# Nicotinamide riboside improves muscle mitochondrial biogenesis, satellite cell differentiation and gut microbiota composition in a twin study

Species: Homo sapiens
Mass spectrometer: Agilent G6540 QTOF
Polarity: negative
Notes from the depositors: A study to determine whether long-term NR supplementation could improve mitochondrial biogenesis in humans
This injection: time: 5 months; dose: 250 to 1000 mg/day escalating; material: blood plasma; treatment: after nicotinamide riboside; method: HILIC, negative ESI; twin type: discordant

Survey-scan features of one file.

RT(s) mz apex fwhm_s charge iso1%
26 893.192 1.4e5 2 1 29
26 957.204 1.1e5 2 1 29
26 1021.216 9.5e4 2 1 31
26 573.129 7.1e4 2 1 17
26 743.166 1.9e4 2 - -
26 807.179 1.5e4 2 1 29
26 871.191 1.3e4 2 - -
26 935.203 1.1e4 2 - -
26 999.216 9.5e3 2 1 35
26 793.195 7.8e3 2 - -
26 729.184 7.6e3 2 - -
26 857.208 7.4e3 2 - -
26 1063.230 6.6e3 2 - -
26 921.219 6.6e3 2 - -
26 827.163 6.6e3 2 - -
26 955.187 6.5e3 2 - -
26 1127.242 6.5e3 2 - -
26 763.150 6.3e3 2 - -
26 891.176 6.3e3 2 - -
26 1019.201 5.7e3 2 - -
26 985.232 4.9e3 2 - -
26 1049.245 4.4e3 2 - -
26 1083.213 4.2e3 2 - -
26 679.154 1.7e4 2 1 25
26 615.140 1.5e4 2 - -
26 551.127 8.8e3 2 - -
26 509.117 8.6e3 2 - -
26 576.999 1.5e3 17 - -
26 574.997 1.5e3 15 - -
26 529.001 1.4e3 20 - -
26 616.998 1.4e3 29 - -
26 360.991 1.3e3 10 - -
26 699.001 1.3e3 17 - -
27 583.257 1.4e5 2 1 36
27 595.495 1.0e5 2 1 37
27 573.453 3.8e4 2 1 36
27 575.468 3.5e4 2 1 37
27 589.445 6.3e3 2 - -
27 519.406 4.5e3 2 - -
27 466.997 2.1e3 11 - -
27 352.994 2.1e3 5 - -
27 380.993 1.5e3 29 - -
27 569.002 1.5e3 23 - -
27 593.479 5.5e4 2 1 37
27 591.463 1.5e4 2 1 40
27 567.463 8.0e3 2 - -
27 609.475 5.0e3 2 - -
27 276.994 3.0e3 9 - -
27 308.998 2.8e3 8 - -
27 400.996 1.9e3 17 - -
27 344.990 1.9e3 12 - -
27 579.003 1.8e3 11 - -
27 378.998 1.8e3 4 - -
27 481.001 1.6e3 19 - -
27 324.993 1.6e3 12 - -
27 394.992 1.6e3 18 - -
27 499.001 1.6e3 16 - -
27 302.992 1.6e3 9 - -
27 527.001 1.6e3 7 - -
27 446.994 1.5e3 16 - -
27 366.994 1.5e3 13 - -
27 534.998 1.5e3 30 - -
27 511.004 1.5e3 3 - -
27 436.995 1.5e3 18 - -
27 636.997 1.5e3 21 - -
27 542.998 1.4e3 26 - -
27 438.997 1.4e3 28 - -
27 284.998 1.4e3 6 - -
27 657.002 1.4e3 15 - -
27 349.001 1.3e3 4 - -
27 180.990 1.3e3 13 - -
27 274.995 1.3e3 13 - -
27 683.002 1.3e3 37 - -
27 591.005 1.3e3 4 - -
27 653.001 1.3e3 42 - -
27 538.997 1.3e3 34 - -
27 823.007 1.3e3 10 - -
27 415.000 1.3e3 12 - -
27 476.996 1.3e3 19 - -
28 313.119 4.3e3 2 - -
28 294.986 2.9e3 10 - -
28 358.996 2.7e3 15 - -
28 226.994 2.7e3 7 - -
28 244.990 2.3e3 9 - -
28 259.001 2.2e3 11 - -
28 416.997 2.0e3 10 - -
28 336.993 2.0e3 6 - -
28 423.003 1.9e3 11 - -
28 334.996 1.9e3 7 - -
28 306.997 1.8e3 26 - -
28 373.001 1.8e3 10 - -
28 424.994 1.8e3 7 - -
28 370.999 1.8e3 3 - -
28 402.997 1.8e3 16 - -
28 354.993 1.8e3 12 - -
28 292.988 1.8e3 16 - -
28 300.997 1.7e3 4 - -
28 455.005 1.7e3 5 - -
28 384.995 1.7e3 14 - -
28 316.998 1.7e3 7 - -
28 484.997 1.7e3 24 - -
28 314.992 1.7e3 40 - -
28 399.004 1.7e3 4 - -
28 619.004 1.6e3 9 - -
28 593.009 1.6e3 7 - -
28 599.001 1.6e3 12 - -
28 367.000 1.6e3 7 - -
28 396.995 1.6e3 18 - -
28 432.999 1.6e3 10 - -
28 426.994 1.6e3 7 - -
28 168.990 1.6e3 5 - -
28 691.004 1.6e3 12 - -
28 566.999 1.6e3 23 - -
28 468.997 1.5e3 10 - -
28 563.001 1.5e3 31 - -
28 470.994 1.5e3 9 - -
28 544.998 1.5e3 22 - -
28 558.998 1.5e3 30 - -
28 503.001 1.4e3 13 - -
28 779.005 1.4e3 18 - -
28 312.991 1.4e3 10 - -
28 597.000 1.4e3 29 - -
28 645.002 1.4e3 28 - -
28 695.000 1.4e3 24 - -
28 462.994 1.4e3 31 - -
28 495.000 1.4e3 7 - -
28 492.997 1.4e3 12 - -
28 629.001 1.4e3 34 - -
28 380.999 1.4e3 6 - -
28 250.993 1.4e3 15 - -
28 620.999 1.3e3 26 - -
28 410.997 1.3e3 6 - -
28 622.998 1.3e3 12 - -
28 414.994 1.3e3 15 - -
28 847.000 1.3e3 16 - -
28 647.001 1.3e3 28 - -
28 688.998 1.3e3 7 - -
28 715.003 1.3e3 37 - -
29 341.000 2.1e3 16 - -
29 487.002 2.0e3 9 - -
29 500.996 1.9e3 12 - -
29 505.002 1.8e3 9 - -
29 454.999 1.7e3 35 - -
29 406.995 1.7e3 23 - -
29 458.993 1.6e3 30 - -
29 452.995 1.6e3 15 - -
29 519.001 1.6e3 10 - -
29 478.996 1.6e3 11 - -
29 420.997 1.6e3 16 - -
29 364.997 1.5e3 9 - -
29 550.998 1.5e3 29 - -
29 404.997 1.4e3 32 - -
29 212.996 1.4e3 10 - -
29 565.004 1.3e3 7 - -
29 552.997 1.3e3 71 - -
29 677.003 1.3e3 37 - -
29 465.304 5.3e3 2 - -
29 418.994 2.0e3 34 - -
29 293.177 2.0e3 5 - -
29 430.993 1.6e3 5 - -
29 639.002 1.6e3 18 - -
29 428.996 1.5e3 32 - -
29 737.004 1.4e3 29 - -
29 474.996 1.4e3 29 - -
29 320.996 1.3e3 7 - -
29 444.997 1.3e3 2 - -
29 626.998 1.3e3 18 - -
29 754.994 1.3e3 10 - -
30 242.993 1.8e3 5 - -
30 450.999 1.7e3 10 - -
30 304.991 1.6e3 10 - -
30 777.004 1.4e3 26 - -
30 342.989 1.3e3 16 - -
30 607.003 1.3e3 12 - -
30 610.999 1.3e3 27 - -
30 555.001 2.0e3 26 - -
30 508.994 1.5e3 31 - -
30 667.003 1.4e3 27 - -
32 187.007 5.3e4 2 1 10
32 352.990 1.4e3 5 - -
32 685.003 1.3e3 22 - -
33 239.093 1.4e4 2 - -
33 322.994 1.4e3 29 - -
34 318.991 1.3e3 5 - -
35 367.159 2.3e4 2 1 21
35 735.323 7.2e3 2 - -
35 434.219 7.1e3 2 - -
35 369.174 1.8e4 2 1 22
35 739.351 5.5e3 2 - -
35 180.878 3.1e3 6 - -
36 178.881 5.2e3 6 - -
38 212.003 1.3e4 2 - -
38 354.995 1.6e3 4 - -
39 179.058 7.0e3 2 - -
39 878.590 6.5e3 2 - -
39 836.580 3.1e3 2 - -
39 880.601 2.0e3 2 - -
39 426.992 1.7e3 23 - -
39 388.996 1.6e3 35 - -
39 274.992 1.3e3 7 - -
39 348.995 1.3e3 12 - -
39 605.002 1.3e3 32 - -
40 850.560 2.4e4 2 1 51
40 852.573 1.2e4 2 1 45
40 854.590 7.4e3 2 1 43
40 500.996 1.6e3 28 - -
40 522.998 1.6e3 26 - -
40 334.992 1.5e3 14 - -
40 540.997 1.5e3 20 - -
40 300.994 1.5e3 20 - -
40 633.003 1.4e3 17 - -
40 370.996 1.4e3 12 - -
40 438.996 1.4e3 21 - -
40 230.989 1.4e3 26 - -
40 505.004 1.3e3 7 - -
40 826.560 2.3e4 2 1 50
40 824.544 1.3e4 2 1 43
40 304.996 1.4e3 5 - -
40 352.994 1.4e3 10 - -
40 456.998 1.3e3 21 - -
40 613.003 1.3e3 18 - -
40 412.999 1.3e3 9 - -
41 828.573 1.2e4 2 1 43
41 830.589 9.5e3 2 1 45
41 268.988 1.5e3 17 - -
41 468.995 1.4e3 29 - -
41 286.990 1.4e3 5 - -
41 623.002 1.3e3 18 - -
41 430.997 1.3e3 15 - -
41 802.560 4.3e4 2 1 45
41 804.573 1.6e4 2 1 43
41 800.543 2.8e3 2 - -
41 368.993 2.0e3 30 - -
41 350.993 1.8e3 35 - -
41 423.005 1.7e3 4 - -
41 324.993 1.6e3 12 - -
41 482.998 1.5e3 24 - -
41 378.998 1.4e3 7 - -
41 414.998 1.3e3 42 - -
41 291.002 1.3e3 4 - -
42 776.543 3.9e3 2 1 41
42 244.989 2.3e3 13 - -
42 408.994 2.0e3 17 - -
42 774.531 1.8e3 4 - -
42 578.999 1.4e3 37 - -
42 450.995 1.4e3 18 - -
43 748.527 3.1e3 2 - -
43 722.510 1.8e3 2 - -
43 503.001 1.4e3 7 - -
43 661.003 1.4e3 45 - -
43 463.001 1.4e3 15 - -
44 506.995 1.4e3 36 - -
44 583.000 1.3e3 23 - -
46 264.993 2.0e3 60 - -
46 103.040 3.0e3 2 - -
48 117.056 8.9e3 3 - -
48 338.994 1.3e3 14 - -
48 334.993 1.3e3 4 - -
50 392.989 1.4e3 18 - -
51 454.997 1.3e3 8 - -
55 129.056 2.0e4 4 1 9
57 831.623 2.2e3 2 - -
57 358.998 1.4e3 4 - -
57 747.565 4.0e3 7 - -
57 165.042 1.4e3 6 - -
59 764.554 6.0e3 4 1 34
59 762.540 4.3e3 2 1 41
59 736.522 1.9e3 2 1 62
60 748.569 1.6e3 6 - -
61 745.550 2.3e3 7 1 43
61 523.001 1.8e3 9 - -
61 572.997 1.5e3 34 - -
61 488.995 1.4e3 22 - -
61 346.996 1.4e3 9 - -
61 795.004 1.3e3 19 - -
61 372.999 1.3e3 6 - -
62 103.040 2.3e4 3 - -
62 162.983 4.1e3 6 - -
62 719.534 2.9e3 4 1 43
62 334.997 2.0e3 6 - -
62 318.993 1.8e3 8 - -
62 516.998 1.8e3 5 - -
62 304.989 1.8e3 4 - -
62 456.996 1.7e3 11 - -
62 549.001 1.7e3 18 - -
62 531.003 1.7e3 10 - -
62 250.993 1.7e3 4 - -
62 374.989 1.7e3 7 - -
62 286.994 1.6e3 9 - -
62 533.000 1.5e3 10 - -
62 470.996 1.5e3 23 - -
62 242.989 1.5e3 8 - -
62 336.992 1.5e3 12 - -
62 633.002 1.5e3 13 - -
62 474.993 1.4e3 20 - -
62 400.996 1.4e3 34 - -
62 404.996 1.3e3 14 - -
62 506.997 1.3e3 13 - -
62 494.999 1.3e3 23 - -
62 643.005 1.3e3 17 - -
62 364.995 1.3e3 9 - -
62 525.003 1.3e3 8 - -
62 567.000 1.3e3 29 - -
62 192.991 1.3e3 8 - -
62 623.004 1.3e3 9 - -
62 577.000 1.3e3 39 - -
62 406.996 1.3e3 29 - -
62 693.005 1.3e3 10 - -
62 178.051 9.5e4 2 1 11
62 112.986 6.2e4 4 1 3
62 238.078 1.5e4 2 2 22
62 68.996 1.3e4 4 - -
62 129.056 4.5e3 3 - -
62 276.993 4.1e3 4 - -
62 144.992 3.8e3 5 - -
62 244.991 2.3e3 6 - -
62 341.001 2.2e3 7 - -
62 293.176 2.1e3 2 - -
62 226.994 2.1e3 7 - -
62 473.000 2.0e3 6 - -
62 130.993 2.0e3 4 - -
62 324.993 1.9e3 37 - -
62 259.001 1.9e3 9 - -
62 356.995 1.9e3 13 - -
62 302.990 1.8e3 9 - -
62 481.001 1.8e3 16 - -
62 583.003 1.8e3 11 - -
62 502.999 1.7e3 13 - -
62 291.003 1.7e3 7 - -
62 416.997 1.7e3 10 - -
62 452.997 1.7e3 13 - -
62 430.999 1.7e3 9 - -
62 486.999 1.6e3 23 - -
62 565.001 1.6e3 5 - -
62 537.002 1.6e3 8 - -
62 540.997 1.6e3 18 - -
62 508.995 1.6e3 18 - -
62 118.993 1.6e3 5 - -
62 647.004 1.6e3 9 - -
62 284.998 1.6e3 6 - -
62 666.999 1.6e3 9 - -
62 444.994 1.5e3 7 - -
62 529.000 1.5e3 26 - -
62 505.001 1.5e3 6 - -
62 617.001 1.5e3 10 - -
62 589.000 1.5e3 15 - -
62 561.001 1.5e3 17 - -
62 603.001 1.5e3 9 - -
62 330.997 1.5e3 12 - -
62 465.000 1.4e3 15 - -
62 569.002 1.4e3 10 - -
62 224.996 1.4e3 7 - -
62 396.995 1.4e3 24 - -
62 466.997 1.4e3 32 - -
62 518.996 1.4e3 23 - -
62 545.000 1.4e3 17 - -
62 432.997 1.4e3 32 - -
62 412.998 1.4e3 11 - -
62 386.995 1.4e3 6 - -
62 493.004 1.4e3 7 - -
62 316.993 1.4e3 10 - -
62 599.001 1.4e3 18 - -
62 274.995 1.3e3 12 - -
62 348.995 1.3e3 7 - -
62 655.006 1.3e3 18 - -
62 436.999 1.3e3 12 - -
63 448.307 1.3e4 3 1 32
63 391.000 2.3e3 13 - -
63 499.000 1.9e3 6 - -
63 434.996 1.8e3 10 - -
63 384.995 1.7e3 4 - -
63 212.994 1.7e3 4 - -
63 398.997 1.6e3 7 - -
63 450.996 1.6e3 7 - -
63 659.007 1.5e3 6 - -
63 268.988 1.5e3 16 - -
63 591.000 1.5e3 15 - -
63 547.000 1.5e3 18 - -
63 320.997 1.4e3 7 - -
63 302.995 1.4e3 7 - -
63 366.996 1.4e3 6 - -
63 454.998 1.3e3 17 - -
63 595.000 1.3e3 38 - -
63 651.005 1.3e3 13 - -
63 134.865 1.3e3 4 - -
63 563.002 1.3e3 15 - -
63 574.998 1.3e3 27 - -
63 195.053 2.7e3 3 - -
63 294.987 2.1e3 8 - -
63 449.000 1.7e3 8 - -
63 344.990 1.6e3 7 - -
66 115.040 5.5e3 3 - -
68 408.992 1.7e3 10 - -
69 568.361 4.5e3 4 1 28
70 566.345 6.4e3 4 1 27
70 634.333 1.6e3 3 - -
70 562.998 1.3e3 35 - -
71 632.318 1.5e3 3 - -
71 613.003 1.3e3 43 - -
72 564.331 6.5e3 4 1 33
